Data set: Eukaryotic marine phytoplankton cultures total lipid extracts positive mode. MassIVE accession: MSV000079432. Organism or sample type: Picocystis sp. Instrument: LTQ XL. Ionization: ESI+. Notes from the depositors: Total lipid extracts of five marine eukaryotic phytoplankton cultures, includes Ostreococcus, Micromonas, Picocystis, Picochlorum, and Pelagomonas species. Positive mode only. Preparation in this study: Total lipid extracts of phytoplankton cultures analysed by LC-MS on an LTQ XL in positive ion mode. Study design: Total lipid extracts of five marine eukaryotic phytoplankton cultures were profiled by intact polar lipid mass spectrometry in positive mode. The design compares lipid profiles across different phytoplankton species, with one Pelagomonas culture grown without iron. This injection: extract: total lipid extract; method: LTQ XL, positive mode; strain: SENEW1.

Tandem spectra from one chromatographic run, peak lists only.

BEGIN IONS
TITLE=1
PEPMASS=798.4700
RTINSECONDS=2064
495.398 53
496.404 55
523.448 270
524.531 69
537.338 122
538.388 92
542.316 65
551.418 183
552.384 128
597.364 68
613.338 43
614.501 85
615.453 90
657.638 105
677.363 588
678.439 198
737.303 480
738.398 949
739.368 470
740.427 44
751.935 57
758.933 45
760.801 999
761.803 271
762.759 515
778.840 80
779.560 271
780.616 387
782.521 41
END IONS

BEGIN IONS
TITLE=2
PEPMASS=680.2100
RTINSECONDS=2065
515.291 170
516.316 468
517.351 457
518.393 76
621.249 82
623.135 160
661.239 281
662.320 154
663.307 999
END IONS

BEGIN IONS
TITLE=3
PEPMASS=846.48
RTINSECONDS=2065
542.296 170
547.461 359
549.570 185
573.490 171
574.838 101
575.456 308
607.392 76
631.334 79
645.409 106
661.592 242
662.559 202
663.528 235
705.485 253
707.229 164
725.441 111
730.129 98
742.542 88
784.192 125
785.401 839
786.429 591
787.368 677
788.325 208
797.827 81
800.346 70
808.602 87
809.722 83
811.182 131
818.221 90
821.900 79
826.335 250
827.417 999
828.455 764
829.497 161
830.759 105
833.232 70
837.230 85
END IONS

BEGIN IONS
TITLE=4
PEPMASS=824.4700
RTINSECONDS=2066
504.430 62
522.335 54
523.476 418
537.673 107
542.346 55
549.466 371
550.420 199
551.456 999
552.494 124
560.473 63
565.521 151
577.436 109
579.479 160
640.419 67
641.430 131
651.200 119
676.208 52
681.381 56
684.520 132
685.527 64
703.313 215
742.618 56
743.360 58
751.118 53
763.427 375
764.479 264
765.371 516
766.198 69
787.666 59
788.456 53
801.282 53
803.801 67
804.709 255
805.406 752
806.324 725
807.257 78
END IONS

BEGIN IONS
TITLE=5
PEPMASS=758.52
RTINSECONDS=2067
249.048 128
281.104 999
282.082 144
340.974 88
355.193 126
360.233 79
429.064 371
478.267 147
496.320 172
497.413 141
502.387 244
503.186 131
503.859 103
521.092 82
615.414 121
616.389 797
617.358 206
617.996 135
637.780 673
639.011 80
641.137 94
653.230 82
661.894 83
697.282 345
698.034 89
699.308 134
700.582 104
713.389 110
714.343 138
721.234 105
721.910 127
725.247 81
739.302 662
740.235 214
741.285 195
747.515 161
END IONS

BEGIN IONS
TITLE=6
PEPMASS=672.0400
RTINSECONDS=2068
184.005 109
257.252 66
313.252 414
331.255 999
397.059 68
415.261 43
448.106 51
459.228 114
475.170 93
491.077 108
492.690 882
495.732 60
522.466 43
523.627 50
558.477 54
572.403 74
583.231 41
586.306 43
589.406 47
613.805 46
627.368 104
630.749 90
635.149 122
635.935 85
637.239 278
639.316 89
640.977 57
641.855 59
645.249 136
651.970 84
652.759 281
653.565 200
654.393 741
655.299 340
END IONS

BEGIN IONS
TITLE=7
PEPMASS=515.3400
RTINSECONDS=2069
185.038 448
202.968 79
203.936 78
259.144 302
338.866 97
353.349 999
354.376 80
497.357 166
498.241 40
END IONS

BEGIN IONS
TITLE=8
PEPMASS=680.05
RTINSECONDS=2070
515.342 366
516.334 999
517.287 245
623.245 78
661.309 121
662.375 55
663.296 44
END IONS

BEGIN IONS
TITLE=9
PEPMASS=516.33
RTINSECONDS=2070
185.053 134
194.368 93
354.218 999
355.464 88
497.629 111
END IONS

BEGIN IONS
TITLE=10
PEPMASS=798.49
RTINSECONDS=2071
478.350 45
495.458 47
496.429 97
520.282 59
523.457 248
524.487 135
525.507 54
537.456 109
538.484 94
539.507 48
542.430 75
551.389 140
552.549 131
613.305 48
614.677 69
615.631 101
657.470 68
658.270 65
658.890 109
677.302 719
678.422 182
700.515 49
737.444 430
738.462 958
739.447 482
740.562 79
760.828 999
761.774 272
762.820 583
767.705 40
778.707 52
779.610 432
780.523 383
788.547 51
END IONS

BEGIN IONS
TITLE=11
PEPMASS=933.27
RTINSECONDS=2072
284.201 211
298.718 257
309.214 597
343.148 221
353.197 341
355.324 191
370.146 375
370.945 312
397.069 281
441.045 237
478.535 202
519.067 267
529.295 224
576.046 335
604.681 251
606.677 342
621.339 325
654.129 304
662.509 263
671.460 227
679.012 192
680.543 185
684.219 227
705.265 359
723.241 434
748.397 243
770.065 196
805.227 264
811.232 199
845.414 608
889.375 999
899.940 257
909.643 732
914.749 598
921.076 562
928.554 306
END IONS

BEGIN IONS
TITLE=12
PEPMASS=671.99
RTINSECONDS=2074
184.081 186
313.097 173
331.086 836
415.172 100
429.013 138
430.321 112
453.526 172
459.350 171
492.153 408
492.998 358
511.534 131
523.251 116
532.546 117
540.085 120
585.680 134
611.082 158
613.279 261
625.269 202
627.393 198
628.948 108
631.235 198
634.660 291
635.569 166
637.316 232
639.367 166
640.282 188
643.620 234
649.166 138
652.644 836
653.246 380
653.931 530
654.572 584
655.365 999
661.224 183
661.906 107
662.846 124
END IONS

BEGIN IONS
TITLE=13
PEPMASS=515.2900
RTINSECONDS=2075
143.164 50
185.024 713
203.030 57
259.079 851
353.297 999
354.127 96
455.099 56
497.577 319
END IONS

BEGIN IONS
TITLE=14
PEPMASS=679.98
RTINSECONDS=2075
515.276 283
516.261 999
517.272 191
621.214 46
623.164 83
661.335 129
662.370 58
END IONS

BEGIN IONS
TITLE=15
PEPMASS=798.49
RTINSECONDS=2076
478.454 107
495.407 41
496.348 154
523.346 286
524.302 92
537.358 83
538.476 45
542.336 155
551.425 189
552.399 63
597.531 41
603.696 40
614.664 90
615.501 103
657.644 55
658.378 42
677.344 609
678.402 254
737.436 534
738.428 756
739.461 667
740.474 66
760.792 999
761.780 243
762.834 397
779.361 273
780.450 359
781.500 45
END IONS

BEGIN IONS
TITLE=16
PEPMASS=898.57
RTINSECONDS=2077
291.171 80
353.049 41
599.489 126
601.472 81
637.397 49
704.114 120
705.235 60
838.406 55
879.526 110
881.265 999
882.325 238
END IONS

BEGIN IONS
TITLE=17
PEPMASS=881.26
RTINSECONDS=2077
247.147 70
291.172 294
297.118 85
298.855 56
309.079 65
313.252 49
323.098 46
335.114 125
343.238 108
353.208 190
387.275 174
397.264 179
441.284 83
505.266 71
525.469 171
529.403 68
559.338 80
573.210 125
597.524 130
598.410 100
599.526 999
601.752 60
615.633 57
661.165 46
687.237 92
704.954 201
710.723 49
775.517 67
796.531 56
836.861 46
837.473 160
841.970 49
861.598 111
862.241 74
863.603 179
873.532 141
END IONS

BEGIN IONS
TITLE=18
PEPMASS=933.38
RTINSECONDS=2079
265.193 422
309.030 317
341.228 119
342.887 390
353.264 371
355.090 371
381.246 130
387.348 324
395.046 100
397.199 999
441.167 255
475.270 87
547.449 366
573.201 221
575.393 113
577.107 142
581.073 81
617.334 134
621.825 87
625.461 176
651.056 557
652.778 174
669.524 160
679.329 111
713.615 357
723.433 590
748.292 145
752.719 121
757.268 189
769.479 83
845.370 540
848.691 149
871.788 112
889.424 935
899.674 95
913.349 152
END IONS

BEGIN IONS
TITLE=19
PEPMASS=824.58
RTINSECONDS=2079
504.447 149
509.485 61
520.302 66
522.392 153
523.476 246
524.385 83
537.419 192
542.324 74
547.236 57
549.633 142
550.455 236
551.523 901
552.471 128
579.596 140
640.525 149
641.468 165
651.350 59
681.427 61
683.909 128
685.131 65
703.229 110
704.233 64
712.115 59
733.299 58
763.279 81
764.370 274
765.471 616
766.486 247
767.231 69
778.317 63
786.406 72
796.599 65
805.471 813
806.468 999
807.559 222
808.460 100
END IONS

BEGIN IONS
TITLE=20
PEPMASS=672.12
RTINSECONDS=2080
183.993 152
227.210 76
313.185 101
329.216 178
330.353 293
331.265 999
397.385 113
399.326 70
415.270 86
429.238 76
459.326 74
475.110 117
476.914 68
490.707 149
492.103 401
492.957 473
531.817 116
585.521 122
586.478 65
591.254 64
599.228 99
604.518 84
611.291 120
612.124 107
613.404 129
627.052 82
634.940 74
636.189 167
637.208 496
639.770 89
642.170 66
648.062 126
652.411 149
653.330 390
654.091 638
654.991 388
END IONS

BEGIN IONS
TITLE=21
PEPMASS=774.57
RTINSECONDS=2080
496.327 89
737.936 44
742.553 52
743.556 42
755.505 354
756.450 999
757.337 179
764.605 40
END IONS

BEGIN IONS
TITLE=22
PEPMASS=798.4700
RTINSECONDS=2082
478.478 59
495.940 98
523.487 155
524.299 71
525.310 41
537.564 88
538.661 62
542.295 102
551.416 74
552.384 66
614.652 75
615.568 94
657.445 90
659.068 83
677.341 359
678.390 97
737.342 160
738.415 400
739.420 479
752.549 45
760.833 999
761.746 261
762.803 577
779.428 172
780.450 296
781.375 46
END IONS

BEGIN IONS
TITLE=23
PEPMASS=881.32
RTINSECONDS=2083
265.152 202
291.081 325
306.765 160
309.288 403
335.263 281
343.277 142
353.091 287
378.685 132
389.192 105
397.161 211
425.215 102
441.089 348
485.089 121
513.220 165
529.211 209
543.276 184
573.445 290
599.518 999
601.562 363
617.468 282
643.312 203
667.160 184
671.487 111
698.040 101
702.939 222
704.701 373
705.332 190
741.371 235
746.263 119
768.616 146
782.371 126
793.471 696
805.603 305
837.258 484
861.173 109
863.622 243
END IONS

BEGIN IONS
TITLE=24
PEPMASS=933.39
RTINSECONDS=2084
299.251 463
309.019 455
343.339 309
353.223 878
355.244 292
381.337 124
397.175 377
441.189 354
443.340 188
485.248 482
493.355 171
519.325 108
529.458 239
563.092 126
573.270 214
576.889 110
617.141 147
625.277 158
635.169 263
650.907 171
679.273 313
713.445 140
723.233 988
757.253 250
801.410 198
815.268 275
819.067 308
824.479 102
827.396 299
845.317 815
848.858 186
889.408 999
910.870 120
913.671 220
915.650 106
923.751 159
END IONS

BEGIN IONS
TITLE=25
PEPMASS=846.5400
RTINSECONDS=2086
526.421 187
542.459 123
543.342 70
544.201 112
545.318 137
547.432 151
548.587 86
549.440 150
573.403 124
575.344 326
600.549 103
601.480 71
651.512 108
662.565 99
663.529 104
664.492 87
689.395 72
697.425 80
698.402 149
705.966 225
707.106 123
708.380 91
723.826 82
784.904 153
785.625 203
786.449 600
787.441 312
788.340 84
792.410 82
808.994 111
809.998 182
827.231 534
828.380 999
829.488 384
831.175 81
837.835 90
END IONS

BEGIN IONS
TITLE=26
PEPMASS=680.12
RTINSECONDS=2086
515.301 291
516.305 999
517.255 203
621.283 130
622.580 41
623.332 142
624.331 74
635.164 50
660.801 79
661.412 273
662.428 184
663.310 437
END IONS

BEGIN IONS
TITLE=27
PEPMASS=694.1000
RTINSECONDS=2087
243.112 73
261.176 123
335.312 210
352.254 268
353.208 999
462.387 46
479.216 41
497.354 224
514.336 154
515.099 315
531.405 70
532.442 100
588.417 53
634.618 48
649.011 63
657.715 69
659.273 258
660.943 59
663.306 264
675.405 179
676.097 115
676.713 355
677.435 56
680.721 41
684.632 48
692.417 57
END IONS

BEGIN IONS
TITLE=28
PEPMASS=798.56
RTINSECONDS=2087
478.376 80
496.412 201
523.510 220
524.411 94
537.509 133
538.380 63
542.274 116
551.475 89
552.444 43
614.580 103
615.420 140
616.655 44
658.563 44
659.377 58
677.265 426
678.279 115
698.717 47
737.527 273
738.453 696
739.450 648
740.386 140
760.737 999
761.797 442
762.771 640
776.805 115
779.285 321
780.453 427
781.353 65
786.010 50
END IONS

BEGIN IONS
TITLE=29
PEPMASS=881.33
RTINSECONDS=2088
265.130 192
289.239 212
291.254 709
308.952 194
317.193 210
319.358 194
335.180 408
353.278 172
379.088 194
387.150 333
397.397 182
427.378 186
433.376 167
441.240 533
469.283 399
513.473 237
525.524 287
548.135 189
557.204 362
581.264 163
597.604 311
599.522 999
601.484 401
623.696 184
661.319 186
704.882 726
749.484 324
755.280 618
780.281 153
782.670 172
793.285 522
837.340 512
862.742 184
863.632 240
864.443 163
868.268 421
END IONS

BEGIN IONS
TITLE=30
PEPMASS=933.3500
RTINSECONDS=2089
292.712 193
299.099 771
309.174 357
342.953 530
353.136 428
355.216 177
385.385 257
387.181 167
392.359 238
397.106 930
441.194 229
484.695 364
485.315 143
511.741 146
529.216 588
576.773 229
604.631 205
607.198 380
617.388 149
625.544 326
652.576 281
679.277 230
713.686 151
723.492 999
739.547 149
756.030 156
757.324 262
783.420 346
826.519 315
845.391 526
888.510 247
889.446 575
897.036 189
912.973 181
914.640 141
925.246 238
END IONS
